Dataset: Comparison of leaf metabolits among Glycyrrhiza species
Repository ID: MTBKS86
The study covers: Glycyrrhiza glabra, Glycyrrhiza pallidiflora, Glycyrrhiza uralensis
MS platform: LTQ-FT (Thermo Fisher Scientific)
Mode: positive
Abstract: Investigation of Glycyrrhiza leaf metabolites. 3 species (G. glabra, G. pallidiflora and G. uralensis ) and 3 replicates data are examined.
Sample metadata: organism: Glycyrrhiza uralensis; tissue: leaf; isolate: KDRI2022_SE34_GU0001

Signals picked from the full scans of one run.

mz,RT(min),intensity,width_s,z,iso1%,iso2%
505.177,6.39,3.2e4,10,-,-,-
325.110,6.39,3.0e4,12,-,-,-
707.211,6.39,2.6e4,13,-,-,-
667.230,6.39,2.3e4,9,-,-,-
381.084,6.39,2.1e4,23,-,-,-
524.165,6.39,1.9e4,7,-,-,-
685.209,6.39,1.9e4,10,-,-,-
522.196,6.39,1.7e4,15,-,-,-
272.134,6.39,1.6e4,9,-,-,-
685.241,6.42,8.2e4,10,1,18,-
365.096,6.42,5.7e4,22,-,-,-
504.193,6.42,3.8e4,9,-,-,-
366.109,6.42,3.6e4,15,-,-,-
365.110,6.42,3.6e4,20,-,-,-
476.198,6.42,3.3e4,10,-,-,-
684.257,6.42,3.2e4,8,-,-,-
707.239,6.42,3.1e4,18,-,-,-
381.070,6.42,2.5e4,13,-,-,-
1027.358,6.42,2.4e4,12,1,47,-
523.187,6.42,2.0e4,10,-,-,-
1049.340,6.44,6.8e4,17,-,-,-
264.066,6.44,5.4e4,4,-,-,-
702.234,6.44,5.3e4,17,1,26,-
1386.502,6.44,3.4e4,12,1,58,-
704.215,6.44,2.8e4,13,-,-,-
246.061,6.44,2.8e4,5,-,-,-
360.158,6.44,1.9e4,15,-,-,-
1391.457,6.44,1.8e4,12,-,-,-
1046.832,6.44,1.8e4,12,-,-,-
376.038,6.47,9.4e4,13,1,27,-
235.181,6.47,6.8e4,25,1,16,-
235.177,6.47,2.6e4,21,-,-,-
1044.311,6.47,2.2e4,12,1,35,-
376.028,6.47,2.2e4,32,-,-,-
875.273,6.47,1.8e4,12,-,-,-
549.178,6.47,1.7e4,9,-,-,-
378.025,6.47,1.6e4,44,-,-,-
308.001,6.49,3.6e4,35,-,-,-
490.177,6.49,3.0e4,8,-,-,-
458.173,6.49,1.8e4,6,-,-,-
606.188,6.52,7.5e4,10,-,-,-
246.061,6.52,5.8e4,11,-,-,-
366.109,6.52,3.2e4,8,1,20,-
948.307,6.52,2.8e4,8,-,-,-
309.998,6.52,2.7e4,29,-,-,-
835.747,6.52,1.9e4,7,-,-,-
379.039,6.52,1.6e4,17,-,-,-
264.067,6.55,8.0e4,10,1,9,-
965.333,6.55,5.5e4,8,1,33,-
264.069,6.55,4.9e4,13,1,15,-
970.288,6.55,4.3e4,8,-,-,-
547.235,6.55,3.6e4,7,-,-,-
380.032,6.55,3.6e4,30,1,18,-
332.155,6.55,2.8e4,8,-,-,-
664.688,6.55,2.3e4,8,-,-,-
623.228,6.55,1.7e4,8,-,-,-
527.136,6.58,4.1e4,8,-,-,-
644.144,6.58,3.7e4,8,-,-,-
891.236,6.58,3.2e4,7,-,-,-
628.143,6.58,2.6e4,10,-,-,-
337.111,6.58,2.6e4,10,-,-,-
544.163,6.58,2.3e4,9,-,-,-
493.629,6.58,2.1e4,9,-,-,-
302.028,6.58,1.9e4,9,-,-,-
625.162,6.58,1.9e4,11,-,-,-
886.280,6.58,1.7e4,11,-,-,-
600.175,6.58,1.7e4,7,-,-,-
249.206,6.58,1.7e4,27,-,-,-
281.098,6.58,1.5e4,7,-,-,-
549.118,6.60,7.5e4,9,1,25,-
286.053,6.60,5.1e4,9,-,-,-
330.140,6.63,2.1e4,9,-,-,-
598.160,6.63,1.9e4,8,-,-,-
445.193,6.63,1.7e4,9,-,-,-
286.054,6.66,4.5e4,15,-,-,-
502.154,6.66,2.5e4,8,-,-,-
510.107,6.66,2.3e4,14,-,-,-
677.212,6.66,2.3e4,11,-,-,-
672.257,6.66,2.2e4,16,-,-,-
242.087,6.70,6.1e4,10,-,-,-
366.109,6.70,1.8e4,8,-,-,-
242.083,6.70,1.7e4,8,-,-,-
559.148,6.70,1.5e4,18,-,-,-
468.087,6.73,4.8e4,6,2,38,-
527.120,6.73,2.4e4,12,-,-,-
746.330,6.77,6.8e4,16,1,44,-
356.061,6.77,6.6e4,10,2,25,-
288.069,6.77,4.2e4,22,-,-,-
471.081,6.77,3.5e4,19,1,12,-
455.101,6.77,3.5e4,10,-,-,-
247.038,6.77,3.3e4,24,1,10,-
471.104,6.77,2.5e4,19,-,-,-
460.090,6.77,2.2e4,8,-,-,-
247.041,6.77,2.2e4,27,1,15,-
487.070,6.77,1.9e4,8,-,-,-
247.045,6.77,1.6e4,21,-,-,-
376.038,6.80,9.7e4,10,-,-,-
263.017,6.80,3.6e4,21,-,-,-
580.115,6.80,2.7e4,8,-,-,-
249.072,6.80,2.6e4,7,-,-,-
242.083,6.80,2.2e4,22,-,-,-
589.160,6.80,2.0e4,19,-,-,-
242.088,6.83,8.2e4,7,1,8,-
349.071,6.83,3.5e4,6,-,-,-
441.111,6.83,3.3e4,7,-,-,-
573.125,6.83,1.5e4,10,-,-,-
454.108,6.86,4.9e4,12,-,-,-
459.103,6.86,3.9e4,8,1,21,108
622.220,6.86,3.3e4,10,1,37,-
473.082,6.86,3.1e4,10,-,-,-
233.059,6.86,2.8e4,8,-,-,-
278.087,6.86,2.0e4,8,-,-,-
441.122,6.86,2.0e4,12,-,-,-
228.108,6.86,1.9e4,9,-,-,-
242.087,6.90,9.1e4,17,1,8,-
233.063,6.90,8.1e4,8,-,-,-
443.138,6.90,7.7e4,8,-,-,-
740.247,6.90,3.0e4,8,-,-,-
457.102,6.90,2.4e4,10,-,-,-
404.140,6.90,1.5e4,22,-,-,-
321.116,6.93,4.5e4,21,-,-,-
316.160,6.93,4.3e4,20,-,-,-
205.082,6.93,2.3e4,7,-,-,-
330.140,6.93,2.3e4,13,-,-,-
545.170,6.93,1.5e4,9,-,-,-
377.042,6.97,2.3e4,16,1,15,-
335.095,6.97,1.8e4,9,-,-,-
249.206,6.99,1.8e4,19,-,-,-
624.236,7.02,9.0e4,7,1,35,-
629.191,7.02,8.4e4,7,-,-,-
662.185,7.02,6.6e4,9,1,21,-
607.209,7.02,5.3e4,7,-,-,-
662.230,7.02,5.2e4,9,1,27,-
667.140,7.02,3.7e4,9,-,-,-
683.144,7.02,3.1e4,7,-,-,-
645.188,7.02,2.9e4,8,-,-,-
309.998,7.02,2.8e4,21,-,-,-
667.186,7.02,2.6e4,6,-,-,-
441.122,7.02,2.5e4,11,-,-,-
664.117,7.06,5.7e4,8,-,-,-
627.177,7.06,3.2e4,12,-,-,-
349.110,7.06,2.3e4,10,-,-,-
989.262,7.06,1.9e4,14,-,-,-
344.155,7.09,9.2e4,8,1,13,-
782.258,7.09,4.7e4,7,-,-,-
671.202,7.09,2.7e4,7,-,-,-
344.147,7.09,2.1e4,6,-,-,-
291.105,7.09,1.8e4,7,-,-,-
319.100,7.09,1.8e4,7,-,-,-
256.139,7.12,4.6e4,5,-,-,-
235.177,7.12,2.6e4,7,-,-,-
583.185,7.12,2.3e4,7,-,-,-
309.998,7.16,3.0e4,17,-,-,-
377.042,7.16,2.9e4,5,-,-,-
811.921,7.16,1.6e4,23,-,-,-
256.140,7.18,2.7e4,11,-,-,-
236.184,7.21,1.6e4,20,-,-,-
249.206,7.26,2.0e4,42,-,-,-
308.001,7.28,4.5e4,52,-,-,-
641.192,7.28,1.7e4,18,-,-,-
810.401,7.28,1.7e4,158,-,-,-
380.032,7.36,5.6e4,98,-,-,-
379.039,7.38,2.1e4,52,-,-,-
235.177,7.43,3.3e4,23,-,-,-
376.028,7.43,3.1e4,162,-,-,-
378.025,7.43,2.7e4,182,-,-,-
236.184,7.51,1.5e4,9,-,-,-
235.181,7.61,8.5e4,32,-,-,-
205.082,7.61,4.7e4,11,1,9,-
205.079,7.64,2.0e4,12,-,-,-
235.181,7.66,6.6e4,6,-,-,-
205.082,7.71,4.4e4,14,-,-,-
205.079,7.71,1.8e4,28,-,-,-
309.998,7.76,3.4e4,34,-,-,-
235.181,7.82,7.8e4,6,-,-,-
308.001,7.87,4.7e4,54,-,-,-
377.042,8.05,2.4e4,22,-,-,-
235.181,8.10,8.5e4,11,1,12,-
271.188,8.20,1.7e4,144,-,-,-
249.206,8.20,1.5e4,36,-,-,-
235.181,8.23,8.9e4,48,1,17,-
379.039,8.23,2.0e4,32,-,-,-
235.181,8.46,7.6e4,6,-,-,-
308.002,8.51,3.5e4,6,-,-,-
380.032,8.59,4.6e4,20,-,-,-
810.902,8.59,1.7e4,159,-,-,-
377.042,8.69,2.4e4,36,-,-,-
380.032,8.80,4.0e4,34,-,-,-
379.039,8.80,1.7e4,15,-,-,-
377.042,8.92,2.1e4,30,-,-,-
379.039,8.92,1.5e4,8,-,-,-
235.181,9.00,6.9e4,11,-,-,-
308.002,9.00,3.6e4,8,-,-,-
378.037,9.08,7.8e4,6,-,-,-
376.040,9.18,8.5e4,6,1,3,-
235.181,9.18,5.8e4,6,1,25,-
308.002,9.29,3.1e4,6,-,-,-
235.181,9.34,6.6e4,6,-,-,-
380.032,9.36,4.0e4,6,-,-,-
308.002,9.50,3.3e4,11,-,-,-
